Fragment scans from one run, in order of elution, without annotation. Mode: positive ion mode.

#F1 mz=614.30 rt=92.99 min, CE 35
strong (>30%): 307.23 425.04 530.50 538.90 554.45 555.43 567.81 571.58 572.42 573.30 595.57
medium (5-30%): 234.80 258.60 347.42 381.13 439.34 497.24 528.25 582.72 583.78 596.33 597.23

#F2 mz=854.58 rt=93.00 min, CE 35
strong (>30%): 837.25
medium (5-30%): 305.08 531.58 577.42 711.21
weak (<5%): 255.25 317.36 397.21 485.31 616.94 687.16 714.72 730.94 766.91

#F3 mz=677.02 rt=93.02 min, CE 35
strong (>30%): 347.06 519.48 619.51 631.98 640.30 645.35 658.54 659.57
medium (5-30%): 291.35 365.24 375.30 378.91 423.57 569.66 588.13 596.61 602.58 605.09 605.88 622.64 623.30 647.27

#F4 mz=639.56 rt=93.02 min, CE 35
strong (>30%): 371.18 387.28 389.32 406.86 598.27 621.55
medium (5-30%): 186.89 204.87 219.13 249.14 353.32 359.11 369.03 375.36 417.12 565.46 575.98 581.27 601.73 604.13 611.02 611.74

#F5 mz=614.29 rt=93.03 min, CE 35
strong (>30%): 523.32 555.27 572.06 573.26 596.16 597.42
medium (5-30%): 203.31 307.17 307.82 308.86 509.32 528.02 528.99 539.21 544.35 547.09 567.59 577.55 578.35 579.18 586.57 596.81

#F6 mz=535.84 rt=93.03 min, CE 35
strong (>30%): 287.06 517.40
medium (5-30%): 204.18 222.98 267.18 279.16 288.14 290.40 291.27 329.21 387.48 403.22 404.87 429.50 444.90 461.08 474.33 475.37 477.46 487.61 504.46 518.48

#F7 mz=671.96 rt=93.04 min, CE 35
strong (>30%): 653.47 655.32
medium (5-30%): 301.11 339.97 351.22 376.96 407.21 413.30 509.85 511.05 528.55 539.24 548.50 567.32 569.23 594.92 625.28 635.19 638.69 643.74 645.02 654.39

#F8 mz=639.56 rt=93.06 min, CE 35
strong (>30%): 389.43 611.55 621.45
medium (5-30%): 205.17 313.22 325.37 341.24 359.42 369.22 371.32 387.24 406.84 407.60 411.13 457.65 465.20 579.39 589.38 593.18 607.79 639.74
weak (<5%): 291.30

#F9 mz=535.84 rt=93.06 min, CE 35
strong (>30%): 287.11 461.20 517.38
medium (5-30%): 271.25 285.17 288.06 329.26 347.25 360.42 372.37 377.58 448.91 476.95 477.72 478.60 487.59 489.33 491.17 492.08 503.48 516.73 518.58

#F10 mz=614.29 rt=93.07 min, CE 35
strong (>30%): 555.15 572.21 573.27 595.97
medium (5-30%): 222.90 227.15 307.43 474.28 524.26 526.44 528.60 529.38 532.22 539.12 551.30 565.41 567.59 578.11 579.01 580.17 583.33 586.35

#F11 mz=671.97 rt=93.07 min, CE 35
strong (>30%): 653.57 655.28
medium (5-30%): 265.09 294.31 309.17 325.07 401.12 427.55 428.30 469.32 471.79 483.85 505.07 567.68 598.09 601.33 611.52 622.23 626.96 635.48 636.32 654.43

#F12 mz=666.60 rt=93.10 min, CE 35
strong (>30%): 395.25 649.41
medium (5-30%): 239.01 252.09 264.28 311.18 327.04 337.29 360.73 387.03 415.30 477.43 483.48 535.33 564.47 589.37 606.10 609.73 625.46 626.26 650.32 651.22

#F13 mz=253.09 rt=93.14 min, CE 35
strong (>30%): 150.87 235.04 253.03
medium (5-30%): 128.88 152.05 179.05 224.86 238.12
weak (<5%): 123.00 127.04 141.10 146.96 193.02 195.15 197.15 217.09

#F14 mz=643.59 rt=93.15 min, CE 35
strong (>30%): 335.50 625.19 626.34
medium (5-30%): 246.34 336.47 337.64 371.74 374.44 391.34 413.34 513.52 523.79 548.37 558.55 562.04 569.23 583.56 594.58 607.39 610.31 627.16 643.65

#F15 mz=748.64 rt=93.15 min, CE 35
strong (>30%): 321.27 335.27 473.63 519.18 566.31 587.17 599.34 607.49 618.33 634.37 664.47 687.58 688.61 694.50 695.40 697.10 712.71 713.73 717.36 722.21 729.74 730.65

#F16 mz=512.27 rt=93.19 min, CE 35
strong (>30%): 339.99 423.10 435.19 440.73 449.32 463.33 475.84 480.83 494.41 503.79
medium (5-30%): 175.10 215.22 245.35 284.21 288.43 327.09 358.14 424.53 452.12 474.42 495.33 496.24

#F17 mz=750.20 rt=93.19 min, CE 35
strong (>30%): 275.30 335.15 336.17 359.36 405.40 486.42 577.37 616.56 617.42 621.28 643.71 645.51 661.37 667.32 668.52 688.34 689.01 691.27 705.50 713.76 731.12 732.02

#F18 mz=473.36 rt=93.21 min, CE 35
strong (>30%): 456.33
medium (5-30%): 153.04 203.18 255.51 328.76 367.31 373.60 410.51 421.31 424.85 428.63 438.35 443.13 457.42
weak (<5%): 278.29 298.38 327.31 349.32 358.19 382.52 450.43 473.66

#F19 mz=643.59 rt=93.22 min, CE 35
strong (>30%): 335.57 485.11 513.39 522.27 527.30 599.34 603.27 615.70 625.49 626.40
medium (5-30%): 373.36 379.07 419.09 421.24 441.06 445.27 539.46 569.09 584.89 602.10 607.51 613.30

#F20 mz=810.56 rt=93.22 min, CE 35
strong (>30%): 792.86 793.48
medium (5-30%): 262.82 291.25 299.27 353.02 397.27 496.58 661.22 705.26 730.53 749.33 774.60 791.97 810.74
weak (<5%): 361.36 489.41 529.64 630.49 640.44 711.38 756.56

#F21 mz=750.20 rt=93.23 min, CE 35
strong (>30%): 329.28 337.14 594.66 635.46 674.66 688.78 689.40 713.30 714.19 721.82 731.43 732.82
medium (5-30%): 357.00 391.28 399.33 462.02 471.33 546.48 561.59 575.36 629.24 693.44

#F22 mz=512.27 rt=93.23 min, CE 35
strong (>30%): 278.38 376.39 424.00 449.47 452.16 466.51 476.79 494.06 494.68 495.40 496.62
medium (5-30%): 287.25 295.37 365.52 394.36 399.46 431.86 448.23 454.88 458.07 463.18 481.23

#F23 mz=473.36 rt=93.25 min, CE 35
strong (>30%): 456.34
medium (5-30%): 174.24 217.38 236.08 252.36 289.36 299.01 325.75 327.30 335.37 348.11 354.31 368.54 383.88 386.17 407.37 410.50 417.28 429.49 430.76 438.45 457.30

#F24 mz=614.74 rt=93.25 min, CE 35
strong (>30%): 227.13 529.39 539.09 550.17 555.38 560.91 572.30 573.39 596.27 597.21
medium (5-30%): 450.95 523.31 524.23 532.36 534.33 540.40 554.66 570.52 579.25 582.26 583.23 605.31

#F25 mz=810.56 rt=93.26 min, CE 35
strong (>30%): 793.39
medium (5-30%): 291.30 335.17 660.74 792.29
weak (<5%): 265.00 469.51 509.28 555.11 556.62 661.48 749.64

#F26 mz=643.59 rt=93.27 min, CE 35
strong (>30%): 212.72 229.15 279.41 335.41 336.42 371.80 389.43 390.18 400.39 423.18 435.10 453.29 460.33 551.45 554.49 558.19 569.09 597.21 607.34 613.61 625.44 628.41

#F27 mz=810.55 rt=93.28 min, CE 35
strong (>30%): 792.60 793.30
medium (5-30%): 301.05 308.87 335.11 352.81 537.21
weak (<5%): 237.27 291.33 319.16 419.97 423.08 610.39 666.91 687.09 705.32 749.72 760.44 780.58 793.95

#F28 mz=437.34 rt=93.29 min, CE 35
strong (>30%): 187.13 189.17 203.18 259.22 285.29 391.39 419.24
medium (5-30%): 145.04 158.97 173.15 177.18 191.09 201.16 213.17 214.93 219.13 245.08 247.22 273.19 287.33 299.13 409.42

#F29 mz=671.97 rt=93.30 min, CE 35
strong (>30%): 625.61 653.28 653.90 655.41
medium (5-30%): 239.21 370.35 407.24 409.42 417.31 439.30 457.32 477.30 567.33 577.54 579.83 597.97 601.25 626.71 635.89 639.51 641.41 654.80

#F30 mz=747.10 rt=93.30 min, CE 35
strong (>30%): 728.67
medium (5-30%): 228.09 243.06 262.84 379.22 390.22 401.24 490.19 519.57 535.58 546.58 559.79 577.56 603.50 675.05 687.58 689.61 691.37 700.48 703.36 710.71 723.47

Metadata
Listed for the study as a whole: Daucus carota, Capsicum annuum, Malus pumila, Brassica oleracea var. italica
MS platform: LTQ-FT (Thermo Fisher Scientific)
Run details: isolate: KDRI2022_SE62_KP015; organism: Fragaria x ananassa; tissue: fruit
Data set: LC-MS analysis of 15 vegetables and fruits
